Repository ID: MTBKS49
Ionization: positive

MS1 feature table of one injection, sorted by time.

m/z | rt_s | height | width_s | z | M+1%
149.023 | 1147 | 2.6e1 | 10 | - | -
138.967 | 1147 | 2.8e1 | 7 | - | -
383.840 | 1148 | 6.5e1 | 5 | - | -
344.803 | 1148 | 4.5e1 | 3 | - | -
258.866 | 1148 | 4.2e1 | 8 | - | -
377.837 | 1148 | 2.9e1 | 4 | - | -
248.859 | 1148 | 2.4e1 | 4 | - | -
338.809 | 1148 | 2.3e1 | 4 | - | -
188.972 | 1148 | 3.3e1 | 8 | - | -
298.856 | 1148 | 2.9e1 | 4 | - | -
297.076 | 1149 | 7.6e1 | 7 | - | -
298.079 | 1149 | 2.7e1 | 3 | - | -
187.983 | 1149 | 2.4e1 | 4 | - | -
378.834 | 1149 | 3.6e1 | 22 | - | -
117.980 | 1149 | 3.4e1 | 15 | - | -
100.966 | 1149 | 2.4e1 | 4 | - | -
159.965 | 1150 | 5.6e1 | 4 | - | -
149.936 | 1150 | 4.6e1 | 4 | - | -
405.737 | 1150 | 2.4e1 | 6 | - | -
341.805 | 1150 | 5.4e1 | 5 | - | -
138.971 | 1150 | 2.9e1 | 4 | - | -
155.969 | 1150 | 2.8e1 | 8 | - | -
281.049 | 1151 | 5.3e1 | 4 | - | -
185.988 | 1151 | 3.3e1 | 6 | - | -
340.816 | 1151 | 3.1e1 | 4 | - | -
188.975 | 1151 | 3.0e1 | 4 | - | -
248.862 | 1152 | 2.4e1 | 6 | - | -
246.864 | 1152 | 2.4e1 | 3 | - | -
384.833 | 1153 | 5.5e1 | 7 | - | -
485.743 | 1153 | 3.0e1 | 10 | - | -
409.751 | 1153 | 2.5e1 | 5 | - | -
298.078 | 1153 | 2.4e1 | 11 | - | -
383.835 | 1154 | 5.3e1 | 10 | - | -
281.044 | 1154 | 4.7e1 | 3 | - | -
117.958 | 1154 | 4.1e1 | 14 | - | -
345.811 | 1154 | 4.0e1 | 6 | - | -
386.837 | 1155 | 5.4e1 | 15 | - | -
340.809 | 1155 | 3.6e1 | 9 | - | -
185.984 | 1155 | 4.2e1 | 7 | - | -
488.738 | 1155 | 3.5e1 | 5 | - | -
125.964 | 1156 | 5.2e1 | 18 | - | -
339.812 | 1156 | 4.9e1 | 9 | - | -
138.971 | 1156 | 3.4e1 | 7 | - | -
263.866 | 1156 | 2.6e1 | 4 | - | -
246.858 | 1157 | 2.5e1 | 12 | - | -
146.954 | 1157 | 3.4e1 | 5 | - | -
379.841 | 1157 | 3.3e1 | 7 | - | -
149.023 | 1158 | 2.8e1 | 10 | - | -
126.966 | 1159 | 2.6e1 | 4 | - | -
388.839 | 1159 | 4.0e1 | 6 | - | -
155.972 | 1159 | 2.4e1 | 6 | - | -
147.942 | 1160 | 7.1e1 | 6 | - | -
343.812 | 1160 | 4.0e1 | 6 | - | -
384.837 | 1160 | 5.2e1 | 4 | - | -
345.812 | 1160 | 4.3e1 | 5 | - | -
487.733 | 1160 | 3.5e1 | 11 | - | -
490.745 | 1160 | 3.1e1 | 5 | - | -
381.830 | 1161 | 4.2e1 | 4 | - | -
183.962 | 1161 | 2.7e1 | 9 | - | -
223.060 | 1162 | 4.1e1 | 5 | - | -
100.954 | 1162 | 2.4e1 | 4 | - | -
384.832 | 1162 | 6.3e1 | 5 | - | -
382.838 | 1162 | 5.8e1 | 5 | - | -
407.739 | 1162 | 2.8e1 | 6 | - | -
178.989 | 1163 | 2.9e1 | 12 | - | -
339.816 | 1163 | 5.0e1 | 4 | - | -
138.967 | 1164 | 2.7e1 | 5 | - | -
405.747 | 1164 | 2.5e1 | 3 | - | -
298.850 | 1164 | 2.9e1 | 5 | - | -
155.968 | 1164 | 2.3e1 | 5 | - | -
147.943 | 1165 | 7.2e1 | 3 | - | -
403.739 | 1165 | 2.6e1 | 4 | - | -
187.975 | 1165 | 4.0e1 | 4 | - | -
378.827 | 1166 | 2.6e1 | 3 | - | -
